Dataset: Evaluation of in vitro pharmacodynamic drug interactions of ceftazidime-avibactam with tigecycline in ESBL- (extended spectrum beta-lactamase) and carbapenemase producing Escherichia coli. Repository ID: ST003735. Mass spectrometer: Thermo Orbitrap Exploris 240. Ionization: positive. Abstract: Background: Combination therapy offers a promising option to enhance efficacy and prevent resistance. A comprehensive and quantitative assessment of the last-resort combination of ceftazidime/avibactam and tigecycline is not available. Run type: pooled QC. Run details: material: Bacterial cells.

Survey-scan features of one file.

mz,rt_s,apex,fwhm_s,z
374.228,118,8.5e5,55,-
558.349,118,7.6e5,12,1
503.216,118,6.5e5,16,-
631.438,118,6.1e5,14,1
471.281,118,6.1e5,10,-
584.365,119,5.0e6,8,1
340.186,119,4.4e6,16,-
199.144,119,2.7e6,33,-
471.245,119,2.5e6,28,1
459.260,119,1.3e6,37,-
305.170,119,9.4e5,17,-
507.242,119,8.8e5,8,1
492.290,119,7.1e5,30,-
201.160,119,5.6e5,9,-
244.202,119,5.5e5,8,-
681.417,120,8.1e5,13,1
175.086,120,7.1e5,6,-
587.384,120,7.1e5,10,-
215.139,122,4.9e6,35,1
440.181,122,1.5e6,11,-
120.081,122,1.0e6,8,-
298.176,123,9.5e5,12,-
273.127,123,1.3e6,8,-
314.171,123,1.0e6,12,-
97.076,123,8.0e5,7,-
365.207,123,6.0e5,17,-
588.432,124,5.6e6,11,1
671.469,124,4.7e6,13,1
659.469,124,4.5e6,12,1
366.236,124,3.8e6,10,1
323.139,124,1.3e6,7,-
719.469,124,1.2e6,7,1
344.235,124,8.2e5,7,-
443.250,124,7.5e5,19,-
371.207,124,6.6e5,10,-
574.417,125,5.2e6,10,1
382.210,125,2.6e6,11,1
165.102,125,1.4e6,7,1
90.055,125,1.4e6,71,-
606.387,125,8.1e5,15,-
76.389,125,6.9e5,7,-
339.166,125,6.7e5,19,-
675.464,125,6.5e5,12,1
199.180,126,6.0e6,10,1
293.113,126,3.0e6,7,1
709.482,126,3.0e6,7,1
86.095,126,3.0e6,12,-
345.251,126,3.0e6,9,-
725.456,126,7.2e5,6,-
346.143,126,7.0e5,15,-
86.064,126,6.1e5,10,-
247.111,126,5.9e5,13,-
228.419,126,5.8e5,8,-
120.080,127,1.2e6,6,-
326.243,127,1.0e6,6,-
251.141,127,8.7e5,30,-
679.437,127,6.1e5,15,-
573.405,128,2.4e6,12,-
714.427,128,5.5e5,10,-
213.160,129,6.1e6,10,1
185.165,129,3.0e6,10,1
212.103,129,1.1e6,7,-
135.091,129,1.1e6,6,-
352.132,129,6.0e5,7,-
392.181,130,3.0e6,12,1
707.467,130,1.4e6,7,1
419.181,130,1.4e6,7,-
269.186,130,7.0e5,7,-
342.256,130,6.1e5,7,-
622.416,131,1.4e6,15,1
170.081,131,1.4e6,11,-
231.162,131,1.3e6,13,-
277.122,131,1.1e6,10,-
337.195,131,6.9e5,24,-
342.249,132,2.3e6,8,-
343.236,132,2.2e6,10,-
364.221,132,1.5e6,12,1
231.176,132,1.2e6,16,-
705.451,132,6.9e5,9,1
342.324,132,5.5e5,10,-
183.149,133,1.2e6,11,-
102.102,133,1.1e6,6,-
279.134,133,1.0e6,15,-
470.297,133,8.9e5,49,-
657.453,134,3.7e6,9,1
669.453,134,3.3e6,13,1
70.064,134,2.8e6,12,1
120.081,134,2.6e6,6,-
592.381,134,2.0e6,9,1
456.234,134,1.2e6,10,1
380.194,134,9.9e5,14,-
369.213,134,9.6e5,16,-
196.144,134,6.1e5,8,-
677.421,134,6.0e5,6,-
647.375,134,5.7e5,9,-
211.144,135,1.9e6,42,-
570.385,135,1.4e6,10,1
712.411,135,8.0e5,9,-
289.154,136,4.2e6,7,1
408.249,136,2.2e6,8,1
306.144,136,1.5e6,10,1
271.165,136,1.2e6,10,-
649.343,136,1.1e6,9,1
557.333,136,7.1e5,6,-
303.170,136,6.1e5,7,-
188.128,136,5.9e5,7,-
229.147,136,5.6e5,20,-
620.401,136,5.4e5,6,-
601.343,136,1.3e6,17,1
251.142,136,1.1e6,19,-
219.080,136,1.0e6,9,-
215.102,136,9.7e5,14,-
280.167,136,6.8e5,9,1
123.092,136,6.5e5,14,-
372.184,137,1.5e6,21,-
482.297,137,1.3e6,11,-
410.171,137,1.2e6,8,1
289.139,137,8.4e5,8,-
780.522,137,5.9e5,13,-
768.522,138,1.1e6,7,1
539.285,139,6.0e5,13,1
229.147,140,6.5e5,18,-
251.141,141,1.2e6,16,-
377.145,141,9.1e5,7,-
449.273,141,8.7e5,10,-
505.302,142,5.9e6,13,1
514.323,142,1.7e6,51,-
300.155,142,1.6e6,17,1
337.223,142,7.8e5,24,-
465.247,142,5.2e5,13,-
139.050,143,3.0e6,6,1
277.118,143,2.7e6,11,1
677.434,143,9.3e5,11,1
229.162,143,5.9e5,21,-
754.506,144,1.5e6,11,1
120.081,144,8.8e5,9,-
618.349,144,7.0e5,12,-
99.092,145,3.9e6,6,-
616.363,145,1.7e6,9,1
378.238,145,9.2e5,13,1
303.191,145,8.9e5,9,-
209.128,145,8.8e5,21,-
599.328,145,7.4e5,20,1
229.148,145,7.0e5,8,-
553.229,145,6.5e5,8,1
87.100,145,6.1e5,11,-
245.201,145,5.8e5,15,-
245.192,146,3.3e6,11,-
604.333,146,8.3e5,8,-
698.395,146,7.1e5,11,-
374.171,146,6.3e5,14,-
245.168,146,5.6e5,18,-
355.176,146,5.3e5,8,-
306.108,147,2.3e6,6,-
560.401,147,2.1e6,24,1
550.287,147,1.9e6,6,1
288.098,147,1.2e6,6,-
253.157,147,1.2e6,12,-
245.196,147,1.2e6,23,-
521.296,147,1.1e6,8,1
525.375,147,1.0e6,5,-
268.104,147,8.5e5,7,-
615.359,148,4.4e6,12,-
305.149,148,1.3e6,8,-
246.183,149,4.0e6,18,1
61.297,149,1.1e6,18,-
576.396,149,1.1e6,8,1
572.401,149,3.5e6,12,1
376.223,149,3.0e6,10,1
489.364,149,1.7e6,10,1
360.194,149,1.3e6,7,-
358.208,149,1.3e6,7,-
544.334,149,1.2e6,23,-
537.375,149,1.1e6,6,1
323.139,149,9.8e5,6,-
228.417,149,8.4e5,32,-
658.399,149,8.3e5,11,-
511.360,149,7.4e5,4,-
621.323,149,6.6e5,19,-
426.307,149,6.6e5,8,-
86.095,150,2.0e6,22,-
199.180,150,1.7e6,18,1
558.386,150,1.6e6,19,-
505.229,150,6.9e5,18,-
575.420,150,5.5e5,14,-
245.199,151,1.1e6,8,-
118.123,152,1.8e6,9,-
392.193,152,1.4e6,6,1
580.382,152,9.0e5,9,1
657.396,153,1.4e6,18,-
89.042,153,7.8e5,6,-
445.302,153,7.4e5,14,-
590.355,153,6.4e5,24,1
227.139,154,3.1e6,12,1
268.129,154,3.0e6,10,1
72.081,154,2.3e6,12,-
574.417,154,1.4e6,12,-
461.273,154,1.4e6,15,-
258.144,154,8.1e5,15,-
740.491,155,1.9e6,14,1
641.422,155,8.3e5,24,1
245.135,156,8.2e5,18,-
477.247,156,7.4e5,15,1
228.171,157,1.1e6,12,-
566.365,157,9.6e5,34,-
562.380,157,6.7e5,21,-
851.558,157,6.0e5,10,1
288.098,157,5.2e5,5,-
137.046,158,5.0e6,7,1
251.142,158,1.7e6,18,-
306.108,158,1.0e6,6,-
715.422,158,1.0e6,18,-
468.245,158,9.0e5,18,1
229.147,158,8.2e5,22,-
94.065,158,6.6e5,9,-
498.328,158,6.1e5,13,-
251.204,158,6.0e5,31,-
578.366,159,3.6e6,24,-
766.506,159,2.6e6,17,1
253.157,159,1.3e6,31,-
245.239,159,9.8e5,8,-
366.179,159,8.8e5,23,-
186.102,159,7.6e5,8,-
252.147,160,2.9e6,51,1
245.179,160,2.3e6,6,-
328.212,160,1.6e6,11,-
183.113,160,1.4e6,17,-
385.281,160,8.6e5,10,-
169.133,160,7.0e5,13,-
87.100,160,6.7e5,11,-
287.160,161,1.8e6,41,1
255.170,161,8.5e5,14,-
259.111,161,7.5e5,9,-
659.433,161,6.3e5,32,-
293.113,161,2.7e6,11,1
120.081,161,7.3e5,13,-
228.417,161,7.1e5,45,-
677.420,161,6.1e5,24,-
70.064,162,2.5e6,22,-
457.229,162,2.4e6,12,1
329.220,162,1.7e6,17,-
627.370,162,5.4e5,13,-
229.118,163,5.8e6,12,1
251.159,163,1.6e6,45,-
579.369,163,1.2e6,19,-
405.165,163,9.6e5,10,-
643.438,165,3.2e6,33,1
556.370,165,2.4e6,31,1
300.155,165,1.8e6,20,1
653.386,165,8.0e5,13,-
231.162,166,1.4e6,22,-
326.171,166,1.3e6,20,-
521.224,166,9.0e5,9,1
180.149,166,6.1e5,8,-
403.153,166,6.0e5,12,-
245.149,167,1.3e6,22,-
166.072,167,1.1e6,7,-
251.161,167,1.0e6,30,-
687.410,167,6.7e5,11,-
696.380,167,5.5e5,13,-
325.175,168,1.4e6,18,1
61.040,168,1.2e6,7,-
254.117,168,8.8e5,18,-
279.178,168,7.8e5,8,-
279.159,168,7.8e5,9,-
163.123,168,6.2e5,7,-
328.236,169,9.5e5,6,-
594.385,169,7.2e5,10,1
576.313,169,5.5e5,20,1
231.158,169,5.2e5,20,-
360.195,170,5.2e6,12,1
132.102,170,3.1e6,21,-
370.169,170,1.2e6,20,-
328.212,170,1.1e6,10,-
647.328,170,8.1e5,8,1
530.318,170,6.6e5,15,-
120.081,171,1.3e6,9,-
749.407,171,1.2e6,10,1
539.318,171,1.1e6,17,1
124.039,171,1.1e6,17,-
578.318,171,7.2e5,15,-
280.167,171,6.6e5,8,-
70.065,172,2.3e6,67,-
306.108,172,1.9e6,7,1
247.119,172,1.4e6,19,-
156.113,173,1.3e6,7,-
183.149,173,6.0e5,24,-
288.098,173,8.9e5,6,-
251.141,174,1.5e6,16,-
272.139,174,7.5e5,11,-
104.107,175,3.2e6,5,-
231.175,175,2.9e6,4,-
558.328,175,1.8e6,19,1
251.157,175,1.6e6,34,-
721.387,176,1.5e6,18,1
701.407,177,1.1e6,26,1
741.428,177,9.0e5,10,1
164.070,177,5.7e5,11,-
492.289,178,4.4e6,16,-
472.248,178,1.9e6,28,1
644.376,178,1.8e6,10,1
265.144,178,6.5e5,6,-
408.249,180,5.8e6,11,1
261.090,180,3.2e6,19,1
721.449,180,8.5e5,12,1
206.117,180,6.4e5,12,-
240.102,181,5.5e6,11,1
350.207,181,4.9e6,12,1
85.076,181,1.2e6,8,-
378.213,181,9.3e5,22,1
245.128,181,9.0e5,10,1
229.164,181,8.2e5,30,-
521.173,181,7.9e5,13,1
513.268,181,7.7e5,13,1
493.292,181,6.6e5,15,-
120.081,182,2.3e6,16,1
445.302,182,2.1e6,11,1
229.147,182,1.0e6,26,-
735.391,182,8.8e5,12,1
580.370,182,7.4e5,16,-
416.215,182,6.5e5,8,-
266.151,182,6.4e5,12,-
719.433,182,6.2e5,11,1
358.143,182,5.7e5,20,-
622.380,183,2.0e6,10,1
699.391,183,8.0e5,21,-
658.379,183,6.5e5,8,-
235.144,183,6.3e5,13,-
219.149,183,5.4e5,11,-
525.270,184,2.6e6,14,1
362.211,184,9.0e5,13,1
607.380,184,7.9e5,23,-
265.147,184,7.8e5,9,-
624.397,184,7.4e5,11,-
189.102,184,7.1e5,9,-
493.227,184,5.3e5,22,-
385.280,185,5.3e5,10,1
285.134,186,3.4e6,18,1
229.147,187,1.1e6,19,-
342.213,188,1.5e6,13,1
556.333,188,9.6e5,20,1
227.125,188,6.2e5,10,-
560.365,188,5.2e5,28,-
287.171,189,3.6e6,10,1
396.195,189,1.7e6,12,1
104.053,189,8.2e5,8,-
429.282,190,1.3e6,15,-
415.255,192,1.6e6,71,1
70.065,194,2.2e6,19,-
357.165,195,1.0e6,14,-
619.344,196,8.6e5,16,1
313.154,197,9.2e5,11,-
173.128,197,5.9e5,29,-
487.312,198,1.1e6,17,1
556.370,199,3.0e6,17,1
185.128,199,1.3e6,18,-
655.438,199,6.4e5,13,1
479.253,199,6.0e5,10,-
231.162,200,2.3e6,4,-
305.149,201,1.6e6,15,-
229.147,201,1.1e6,22,-
227.175,201,7.8e5,15,-
231.182,201,5.8e5,7,-
346.233,201,1.6e6,21,-
249.090,201,1.2e6,17,-
417.216,202,9.3e5,18,1
186.087,203,1.8e6,9,-
460.263,203,8.1e5,32,-
120.081,203,6.8e5,12,-
118.086,204,1.4e6,4,-
298.130,204,8.1e5,25,-
413.276,205,2.5e6,26,-
641.422,205,9.3e5,20,-
584.322,205,8.9e5,18,1
726.369,205,7.7e5,9,1
643.438,206,2.8e6,16,1
231.159,206,9.4e5,26,-
105.104,206,6.7e5,4,-
87.100,206,5.6e5,11,-
213.160,207,2.9e6,36,-
445.302,207,9.9e5,16,1
414.279,208,7.4e5,20,-
403.150,209,4.0e6,17,1
231.162,209,3.7e6,13,-
359.160,209,1.5e6,18,1
259.165,210,8.0e5,17,-
316.234,210,5.6e5,14,-
118.086,211,1.5e6,30,-
633.312,211,1.4e6,18,-
318.230,211,1.1e6,17,-
548.392,211,7.2e5,18,-
231.187,211,6.1e5,13,-
104.109,212,1.2e6,8,-
317.220,212,8.2e5,17,-
437.369,213,1.5e6,8,1
231.217,213,1.2e6,6,-
364.186,213,7.7e5,10,-
171.149,213,3.6e6,19,-
87.100,213,6.7e5,7,-
542.391,213,5.2e5,7,-
